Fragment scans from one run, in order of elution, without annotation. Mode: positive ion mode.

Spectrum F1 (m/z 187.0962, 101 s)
123.081, 100
151.075, 23
141.091, 16
105.070, 10
187.096, 10
169.086, 8
127.075, 1
107.086, 1
101.024, 1
133.065, 1

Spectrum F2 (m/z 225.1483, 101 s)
123.117, 100
207.138, 64
149.096, 53
123.081, 36
121.101, 27
109.101, 22
107.086, 21
189.127, 20
139.075, 18
147.117, 18

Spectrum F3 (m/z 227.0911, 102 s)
181.049, 100
155.070, 75
140.047, 41
209.081, 33
123.081, 13
227.091, 13
123.044, 10
151.112, 8
167.070, 8
209.154, 7

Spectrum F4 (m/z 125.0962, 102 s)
125.096, 100
107.086, 69
105.070, 9
107.050, 5
109.065, 2

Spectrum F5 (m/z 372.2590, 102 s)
133.086, 100
286.009, 35
177.112, 18
285.009, 7
327.201, 4
300.061, 4
283.174, 3
177.126, 3

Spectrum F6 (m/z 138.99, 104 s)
115.970, 100
121.028, 23
111.081, 9
121.065, 4
121.101, 3
114.971, 3
111.044, 2

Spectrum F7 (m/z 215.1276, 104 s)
179.106, 100
127.112, 96
155.107, 95
151.112, 83
197.117, 80
137.096, 44
215.126, 35
109.101, 34
111.081, 33
133.102, 33

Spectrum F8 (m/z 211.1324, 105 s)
193.122, 100
153.091, 69
125.060, 61
200.918, 52
133.101, 51
193.085, 41
175.112, 38
211.131, 37
151.112, 36
165.127, 35

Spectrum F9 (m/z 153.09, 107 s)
107.086, 100
153.091, 98
135.080, 76
111.044, 58
125.096, 52
111.081, 49
109.101, 42
135.117, 38
109.065, 36
125.060, 34

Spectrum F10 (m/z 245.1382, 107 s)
125.096, 100
189.112, 64
245.137, 45
227.128, 28
221.995, 21
107.086, 20
105.034, 19
167.106, 18
125.060, 16
209.117, 16

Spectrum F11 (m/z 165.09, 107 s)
141.978, 100
165.090, 14
118.963, 14
116.966, 9
123.080, 8
139.982, 6
119.086, 6
147.080, 5
105.070, 5
105.034, 4

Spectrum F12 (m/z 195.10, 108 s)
195.102, 100
135.080, 54
107.049, 45
149.096, 45
177.163, 42
163.075, 41
167.070, 35
107.086, 33
177.091, 31
121.101, 28

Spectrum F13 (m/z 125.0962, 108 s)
125.096, 100
107.086, 94
105.070, 10
109.065, 5
107.049, 3
110.036, 1

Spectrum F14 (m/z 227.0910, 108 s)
181.049, 100
155.070, 78
140.047, 42
209.081, 32
123.081, 17
227.091, 13
151.111, 11
123.044, 9
125.096, 8
209.153, 7

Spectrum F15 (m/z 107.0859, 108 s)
107.086, 100
105.070, 48
105.045, 2

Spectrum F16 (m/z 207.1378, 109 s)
149.096, 100
207.138, 74
123.081, 27
189.127, 15
107.086, 15
165.127, 12
119.086, 11
161.132, 11
147.117, 11
105.070, 8

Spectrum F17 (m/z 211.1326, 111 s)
193.122, 100
125.060, 88
153.091, 87
193.085, 68
165.127, 55
175.111, 52
133.101, 44
135.080, 40
147.117, 39
200.918, 37

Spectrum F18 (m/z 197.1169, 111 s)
179.106, 100
197.117, 78
137.096, 69
133.101, 68
151.112, 65
109.101, 44
119.086, 44
161.096, 43
109.065, 38
137.060, 29

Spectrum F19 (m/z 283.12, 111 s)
265.141, 100
247.132, 5
165.090, 2
205.122, 2
207.101, 2
229.122, 2
189.090, 2
225.110, 2
123.080, 2
123.042, 2

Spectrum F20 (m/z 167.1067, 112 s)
105.034, 100
107.086, 67
167.106, 54
149.096, 49
121.101, 32
109.065, 31
125.096, 13
149.060, 12
131.085, 9
143.975, 9

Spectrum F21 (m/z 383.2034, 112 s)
383.204, 100
365.193, 12
365.155, 4
346.048, 2
349.787, 1
105.034, 1
157.072, 1
307.152, 1

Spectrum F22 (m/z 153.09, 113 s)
107.086, 100
153.091, 84
135.080, 58
111.081, 54
125.096, 53
109.101, 33
135.117, 31
111.044, 29
109.065, 27
125.060, 19

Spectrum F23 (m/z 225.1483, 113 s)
123.081, 100
207.138, 97
149.096, 91
121.101, 56
119.086, 51
161.132, 39
139.075, 38
189.127, 38
107.086, 35
165.127, 33

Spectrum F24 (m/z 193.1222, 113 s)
193.122, 100
133.101, 96
105.070, 84
147.117, 81
135.080, 58
165.127, 54
175.112, 54
169.974, 53
119.086, 47
161.060, 36

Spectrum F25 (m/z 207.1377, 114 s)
149.096, 100
207.138, 73
123.081, 17
107.086, 13
189.127, 12
165.127, 11
147.117, 10
119.086, 8
121.101, 7
161.132, 7

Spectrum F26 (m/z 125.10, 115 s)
125.096, 100
107.086, 41
105.070, 5
107.049, 2
109.065, 1

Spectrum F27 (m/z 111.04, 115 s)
111.081, 100
111.044, 31

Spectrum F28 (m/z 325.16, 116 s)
325.162, 100
307.151, 19
181.049, 2
289.143, 2
105.034, 2
251.125, 2
307.117, 1
165.091, 1
123.081, 1
109.065, 1

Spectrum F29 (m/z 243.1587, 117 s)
207.138, 100
149.096, 87
125.096, 42
153.091, 40
207.102, 39
107.086, 35
109.065, 35
123.081, 33
167.107, 31
179.107, 24

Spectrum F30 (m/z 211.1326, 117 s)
153.091, 100
193.122, 84
125.060, 55
133.101, 46
211.132, 44
175.112, 39
109.065, 36
135.080, 35
165.127, 33
179.070, 29

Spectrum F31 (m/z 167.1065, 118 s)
105.034, 100
107.086, 56
167.106, 50
149.096, 48
109.065, 30
121.101, 28
149.060, 13
125.096, 10
131.085, 8
143.975, 7

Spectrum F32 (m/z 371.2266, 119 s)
133.086, 100
285.009, 68
355.070, 13
177.112, 12
268.977, 10
299.061, 4
303.020, 3
231.053, 3
149.059, 3
167.055, 3

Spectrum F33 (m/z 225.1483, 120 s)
207.138, 100
149.096, 86
123.081, 76
121.101, 55
139.075, 52
119.086, 40
165.127, 37
161.132, 36
107.086, 34
189.127, 34

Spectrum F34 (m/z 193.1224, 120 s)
133.101, 100
193.122, 84
147.117, 82
105.070, 67
135.080, 64
175.112, 62
161.059, 50
133.065, 40
119.086, 38
107.086, 32

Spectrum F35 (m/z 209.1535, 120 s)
123.081, 100
151.112, 77
133.101, 66
209.154, 60
109.065, 48
149.096, 47
107.086, 44
139.112, 39
177.054, 38
151.075, 36

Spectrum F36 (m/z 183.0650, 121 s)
123.044, 100
155.070, 41
140.047, 25
183.065, 18
113.964, 15
165.091, 6
123.080, 5
137.096, 4
141.959, 4
125.060, 3

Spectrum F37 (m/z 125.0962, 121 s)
125.096, 100
107.086, 40
105.070, 7
109.065, 2
107.049, 1

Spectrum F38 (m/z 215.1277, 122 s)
155.106, 100
127.112, 100
197.117, 50
215.126, 48
179.107, 46
151.112, 26
133.101, 25
109.101, 24
109.065, 21
137.096, 20

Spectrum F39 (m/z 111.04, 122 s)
111.081, 100
111.044, 24

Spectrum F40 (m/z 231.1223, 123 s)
175.096, 100
111.081, 86
157.086, 72
213.111, 52
231.122, 44
121.101, 28
139.075, 21
173.096, 19
149.096, 19
167.106, 17

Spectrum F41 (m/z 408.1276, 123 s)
124.039, 100
106.029, 79
250.071, 29
268.081, 25
109.029, 20
127.039, 12
139.039, 4
166.049, 2
141.054, 1
111.044, 1

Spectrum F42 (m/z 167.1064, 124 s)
105.034, 100
107.086, 80
149.096, 74
167.106, 72
121.101, 49
109.065, 33
125.096, 11
131.085, 10
105.070, 8
149.060, 8

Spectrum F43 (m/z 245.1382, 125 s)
125.096, 100
189.112, 65
245.138, 40
227.127, 27
171.101, 20
107.086, 19
135.081, 9
109.065, 9
153.091, 8
121.101, 7

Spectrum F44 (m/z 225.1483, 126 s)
207.138, 100
149.096, 68
123.081, 67
139.075, 65
119.086, 43
121.101, 43
161.132, 35
165.127, 34
189.127, 34
125.096, 31

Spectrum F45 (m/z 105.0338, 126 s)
105.034, 100
103.054, 2

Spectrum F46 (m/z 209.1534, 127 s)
123.081, 100
151.112, 77
209.153, 70
133.101, 64
173.132, 42
191.143, 40
177.054, 38
107.086, 36
153.091, 36
109.065, 36

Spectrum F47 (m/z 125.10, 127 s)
125.096, 100
107.086, 36
105.070, 5
109.065, 3
107.049, 1

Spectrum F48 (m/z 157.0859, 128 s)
111.081, 100
157.084, 56
139.075, 32
121.065, 15
129.091, 15
139.111, 10
121.101, 10
129.070, 2
115.965, 2

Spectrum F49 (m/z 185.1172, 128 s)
121.101, 100
139.112, 64
185.116, 53
167.107, 44
149.096, 28
123.117, 26
107.086, 23
125.060, 19
125.096, 13
109.065, 8

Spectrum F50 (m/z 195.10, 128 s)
195.102, 100
149.096, 51
135.080, 50
177.091, 50
121.101, 42
107.086, 39
137.096, 32
177.164, 31
107.049, 29
131.086, 28

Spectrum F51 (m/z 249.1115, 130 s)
249.112, 100
159.080, 24
187.075, 23
189.091, 14
204.078, 11
131.085, 11
231.101, 9
161.096, 9
129.070, 6
171.080, 6

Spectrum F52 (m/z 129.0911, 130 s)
111.081, 100
129.091, 51
111.117, 6
101.060, 5
111.045, 2

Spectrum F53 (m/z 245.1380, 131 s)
125.096, 100
189.112, 69
245.138, 39
227.127, 23
107.086, 19
171.101, 18
135.080, 9
153.091, 8
121.101, 7
163.112, 6

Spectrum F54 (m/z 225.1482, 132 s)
207.138, 100
149.096, 72
123.081, 64
167.107, 34
121.101, 33
125.096, 32
111.081, 30
107.086, 30
137.096, 29
119.086, 28

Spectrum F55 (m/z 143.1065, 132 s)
125.096, 100
107.086, 52
120.024, 30
143.106, 24
101.096, 19
102.013, 4
125.060, 3
105.070, 2
114.965, 2
101.060, 1

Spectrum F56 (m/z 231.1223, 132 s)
175.096, 100
111.081, 73
157.086, 61
213.112, 53
231.121, 51
121.101, 30
213.043, 27
167.107, 20
149.096, 19
139.075, 18

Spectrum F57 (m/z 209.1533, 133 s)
123.081, 100
151.112, 81
133.101, 50
109.101, 36
125.096, 33
209.153, 32
109.065, 31
173.132, 29
107.086, 29
177.054, 29

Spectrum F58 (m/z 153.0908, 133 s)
153.091, 100
107.086, 94
135.080, 71
125.096, 58
111.081, 48
135.117, 34
129.986, 30
109.101, 27
121.028, 25
111.044, 22

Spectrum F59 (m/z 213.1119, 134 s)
213.112, 100
157.086, 22
175.096, 21
111.081, 20
121.101, 15
149.096, 12
195.102, 11
167.107, 11
107.086, 9
167.070, 8

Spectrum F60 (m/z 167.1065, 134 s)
105.034, 100
121.101, 21
107.086, 20
167.106, 18
149.096, 14
109.065, 8
131.086, 7
149.060, 5
125.096, 4
123.044, 4

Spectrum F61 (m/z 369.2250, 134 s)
369.224, 100
351.214, 11
351.176, 6
105.034, 1

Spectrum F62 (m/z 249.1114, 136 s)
249.111, 100
159.080, 23
187.075, 23
189.091, 12
131.086, 11
161.096, 10
204.078, 10
231.101, 10
129.070, 6
171.080, 5

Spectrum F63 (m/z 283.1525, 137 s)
283.151, 100
265.142, 40
247.133, 13
225.111, 11
205.122, 11
123.042, 11
165.091, 8
153.091, 8
109.065, 8
207.101, 7

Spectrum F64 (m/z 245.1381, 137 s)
125.096, 100
189.112, 64
245.138, 42
227.127, 26
107.086, 20
171.101, 18
135.080, 10
153.091, 8
121.101, 8
163.111, 6

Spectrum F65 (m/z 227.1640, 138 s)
109.101, 100
151.112, 83
123.081, 77
209.153, 49
125.096, 39
127.112, 33
133.101, 29
191.143, 29
121.101, 24
149.132, 24

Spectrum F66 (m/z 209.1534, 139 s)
123.081, 100
151.112, 91
133.101, 44
209.153, 40
109.065, 30
149.132, 27
107.086, 25
191.143, 25
173.132, 25
149.096, 24

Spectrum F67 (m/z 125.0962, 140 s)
125.096, 100
107.086, 40
105.070, 5
109.065, 1

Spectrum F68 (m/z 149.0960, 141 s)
149.096, 100
105.034, 40
131.085, 37
107.086, 25
121.101, 24
121.029, 22
131.049, 12
107.049, 12
105.070, 8
121.065, 8

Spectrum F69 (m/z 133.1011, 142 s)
133.101, 100
105.070, 70
131.085, 5
105.034, 4
115.055, 3
103.055, 2

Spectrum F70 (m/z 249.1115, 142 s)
249.112, 100
159.080, 26
187.075, 24
189.091, 13
131.086, 11
204.078, 11
231.101, 10
161.096, 9
129.070, 6
171.080, 5

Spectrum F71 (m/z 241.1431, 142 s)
125.096, 100
107.086, 94
123.081, 54
205.122, 53
223.132, 53
194.943, 51
109.065, 50
121.101, 49
165.091, 48
163.111, 48

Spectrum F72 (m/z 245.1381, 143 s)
125.096, 100
189.112, 61
245.138, 37
227.127, 27
171.101, 22
107.086, 20
135.080, 9
153.091, 8
121.101, 6
163.112, 5

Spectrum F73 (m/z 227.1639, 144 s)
109.101, 100
151.112, 78
123.080, 51
209.153, 47
125.096, 41
127.112, 32
191.143, 25
133.101, 22
149.132, 22
173.132, 20

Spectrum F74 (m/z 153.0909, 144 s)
107.086, 100
135.080, 88
153.091, 80
111.081, 53
125.096, 45
135.117, 30
117.070, 20
121.028, 20
109.065, 17
109.101, 17

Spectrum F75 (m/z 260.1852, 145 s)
207.138, 100
225.148, 37
143.107, 27
137.096, 21
189.127, 14
149.096, 14
125.096, 14
127.075, 9
107.086, 7
207.101, 7

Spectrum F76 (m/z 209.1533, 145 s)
151.112, 100
123.081, 93
209.154, 42
133.101, 36
177.055, 30
149.060, 30
109.101, 28
107.086, 27
149.132, 25
191.143, 25

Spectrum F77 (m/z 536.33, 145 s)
195.101, 100
133.086, 15
113.060, 15
131.070, 9
163.075, 8
167.070, 6
127.039, 5
107.049, 4
103.039, 3
145.049, 3

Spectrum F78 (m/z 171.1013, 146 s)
125.096, 100
107.086, 69
135.080, 12
111.081, 9
153.091, 9
101.096, 6
139.039, 4
117.070, 4
101.060, 3
111.044, 2

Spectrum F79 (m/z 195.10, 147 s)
195.102, 100
107.049, 77
163.075, 61
135.080, 58
167.070, 44
177.091, 42
149.096, 33
121.101, 30
107.086, 29
177.163, 27

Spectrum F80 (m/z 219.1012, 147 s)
189.091, 100
219.101, 94
201.091, 42
174.067, 31
159.080, 29
131.085, 18
157.065, 14
175.075, 10
169.064, 10
129.070, 10

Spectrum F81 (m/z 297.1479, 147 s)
133.065, 100
211.075, 90
237.090, 65
279.137, 65
107.049, 52
131.049, 51
225.091, 38
199.075, 26
132.057, 22
261.127, 14

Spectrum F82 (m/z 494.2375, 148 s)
279.138, 100
297.148, 15
211.075, 14
237.091, 11
133.065, 11
225.091, 10
107.049, 8
261.126, 4
199.075, 3
145.050, 3

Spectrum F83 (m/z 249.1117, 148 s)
249.112, 100
159.080, 28
187.075, 27
189.091, 17
231.101, 13
204.078, 13
131.086, 12
161.096, 11
129.070, 7
171.080, 6

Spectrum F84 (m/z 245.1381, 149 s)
125.096, 100
189.112, 64
245.138, 43
227.127, 29
171.101, 26
107.086, 20
135.080, 10
121.101, 9
153.091, 8
227.059, 7

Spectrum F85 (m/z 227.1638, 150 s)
109.101, 100
151.112, 54
123.080, 30
127.112, 29
209.153, 27
191.143, 18
125.096, 16
149.132, 16
133.101, 15
173.132, 12

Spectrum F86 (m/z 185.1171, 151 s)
139.112, 100
121.101, 47
185.117, 40
149.096, 34
125.096, 28
107.086, 26
167.106, 15
131.085, 12
153.054, 8
105.070, 6

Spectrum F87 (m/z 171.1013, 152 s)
125.096, 100
107.086, 57
135.080, 12
111.081, 10
101.096, 5
117.070, 4
109.065, 3
153.090, 3
109.101, 2
101.060, 2

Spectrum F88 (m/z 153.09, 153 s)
153.091, 100
107.086, 96
111.081, 83
135.080, 73
125.096, 70
135.117, 26
109.065, 19
117.070, 19
109.101, 15
111.044, 7

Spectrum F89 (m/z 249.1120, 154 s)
249.112, 100
159.080, 27
187.075, 27
189.091, 15
231.101, 12
204.078, 12
131.085, 11
161.096, 10
129.070, 7
157.065, 6

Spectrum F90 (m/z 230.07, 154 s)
105.034, 100
197.012, 38
163.028, 31
149.060, 16
215.022, 14
207.054, 14
179.001, 7
181.038, 7
145.017, 6
110.105, 4

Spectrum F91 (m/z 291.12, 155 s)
291.120, 100
247.008, 76
273.023, 40
220.992, 31
105.034, 23
261.023, 7
116.966, 5
268.053, 5
149.059, 4
123.080, 3

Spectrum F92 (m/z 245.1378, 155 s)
125.096, 100
189.112, 58
245.138, 37
171.101, 29
227.127, 23
107.086, 18
135.081, 9
153.091, 9
143.107, 6
121.101, 5

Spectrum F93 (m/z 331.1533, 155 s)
151.075, 100
137.060, 58
227.106, 54
255.101, 49
189.091, 38
285.111, 29
163.075, 29
253.122, 25
253.086, 19
287.127, 19

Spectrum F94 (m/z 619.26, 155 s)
619.260, 100
473.199, 67
311.146, 57
349.110, 46
457.146, 10
249.146, 9
293.137, 6
557.255, 5
331.099, 5
289.090, 4

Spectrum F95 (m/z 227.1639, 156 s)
125.096, 100
151.112, 35
209.153, 26
123.081, 25
109.101, 22
191.143, 12
133.101, 12
173.132, 9
107.086, 9
149.132, 8

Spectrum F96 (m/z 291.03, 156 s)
247.008, 100
273.023, 51
291.034, 50
220.992, 40
105.034, 28
261.023, 11
116.966, 6
268.054, 5
202.981, 4
149.059, 4

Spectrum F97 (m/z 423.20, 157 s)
167.070, 100
423.195, 54
193.086, 22
163.075, 16
149.060, 13
161.060, 9
131.049, 7
405.188, 6
319.132, 6
107.049, 5

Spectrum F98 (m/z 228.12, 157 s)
149.060, 100
126.100, 27
105.034, 25
125.096, 16
152.115, 10
210.157, 9
192.146, 6
110.105, 5
124.084, 5
134.105, 4

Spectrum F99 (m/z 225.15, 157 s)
207.138, 100
137.096, 21
149.096, 15
189.127, 12
165.127, 7
225.147, 7
127.075, 5
147.117, 5
107.086, 5
119.086, 4

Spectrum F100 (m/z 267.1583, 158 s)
209.117, 100
267.157, 58
249.148, 26
191.107, 18
167.106, 14
149.096, 12
189.127, 11
231.138, 11
207.138, 10
249.112, 9

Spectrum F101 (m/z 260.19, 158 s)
207.138, 100
225.148, 31
137.096, 21
189.127, 10
149.096, 7
165.127, 4
147.117, 3
127.076, 2
119.086, 2
155.107, 2

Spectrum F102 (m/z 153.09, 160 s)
107.086, 100
153.091, 93
111.081, 78
135.080, 65
125.096, 64
135.117, 28
117.070, 20
109.065, 17
109.101, 13
111.044, 13

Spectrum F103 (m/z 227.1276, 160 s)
227.128, 100
125.096, 49
189.112, 23
171.101, 17
107.086, 12
109.101, 7
135.080, 6
153.091, 5
121.101, 3
143.107, 3

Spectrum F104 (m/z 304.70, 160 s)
133.086, 100
102.068, 31
177.112, 19
166.060, 19
124.081, 15
251.165, 12
275.059, 11
233.153, 11
105.034, 10
165.052, 9

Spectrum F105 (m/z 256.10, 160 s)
105.034, 100
163.028, 57
143.036, 49
245.069, 44
227.059, 16
152.041, 12
149.060, 11
181.038, 10
145.017, 10
197.012, 7

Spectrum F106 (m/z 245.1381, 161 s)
125.096, 100
189.112, 46
171.101, 37
245.138, 33
227.127, 25
107.086, 18
135.080, 8
153.091, 8
143.107, 5
109.101, 3

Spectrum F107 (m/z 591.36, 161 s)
133.086, 100
307.151, 38
177.113, 12
131.070, 5
447.349, 4
175.097, 2
117.091, 2
139.039, 2
151.039, 2
137.059, 1

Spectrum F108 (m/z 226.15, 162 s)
208.141, 100
226.149, 29
138.099, 17
105.034, 14
190.130, 13
150.099, 12
191.107, 12
137.096, 9
166.131, 8
148.120, 6

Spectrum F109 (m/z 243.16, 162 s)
183.138, 100
165.127, 62
207.138, 55
111.081, 54
123.117, 48
137.132, 41
147.117, 39
105.070, 36
133.101, 35
107.086, 34

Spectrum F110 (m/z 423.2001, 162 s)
167.070, 100
423.198, 27
193.086, 20
163.075, 17
161.060, 9
149.060, 8
181.086, 5
131.049, 5
405.187, 5
107.049, 4

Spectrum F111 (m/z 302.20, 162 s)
209.117, 100
249.148, 72
267.159, 49
167.106, 20
231.138, 18
191.106, 12
189.127, 11
207.138, 11
245.069, 7
155.107, 7

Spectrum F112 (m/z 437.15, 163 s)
245.069, 100
263.080, 53
227.058, 19
437.148, 18
267.053, 9
315.111, 8
419.137, 4
285.064, 3
283.026, 2
419.203, 2

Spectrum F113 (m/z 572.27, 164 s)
167.070, 100
193.086, 34
163.075, 25
181.086, 11
355.154, 10
233.117, 6
181.050, 6
161.060, 6
323.127, 6
179.070, 5

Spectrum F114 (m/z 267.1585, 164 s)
209.117, 100
249.148, 35
191.106, 24
167.106, 21
267.157, 20
189.127, 19
149.096, 17
207.138, 17
231.138, 16
123.081, 12

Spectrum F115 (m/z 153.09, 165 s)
153.091, 100
107.086, 99
111.081, 99
125.096, 96
135.080, 80
117.070, 27
109.065, 18
135.117, 9
111.044, 8
109.102, 6

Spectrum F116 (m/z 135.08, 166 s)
135.080, 100
107.086, 61
117.070, 15
105.070, 8
107.049, 7
115.054, 4
109.065, 4
119.086, 2
109.101, 1
124.046, 1

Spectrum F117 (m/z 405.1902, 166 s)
167.070, 100
193.086, 23
163.075, 19
161.059, 9
181.086, 7
131.049, 7
107.049, 5
133.065, 4
151.075, 4
187.075, 3

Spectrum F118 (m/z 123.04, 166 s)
105.034, 100
117.966, 5
105.070, 3

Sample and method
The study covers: Homo sapiens, Felis catus
Instrument: qExactive
Sample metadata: extract: 70% methanol swab extract; method: C18 reversed phase, positive mode, QExactive, data-dependent MS/MS
Study: Fermentation Festival Samples GNPS
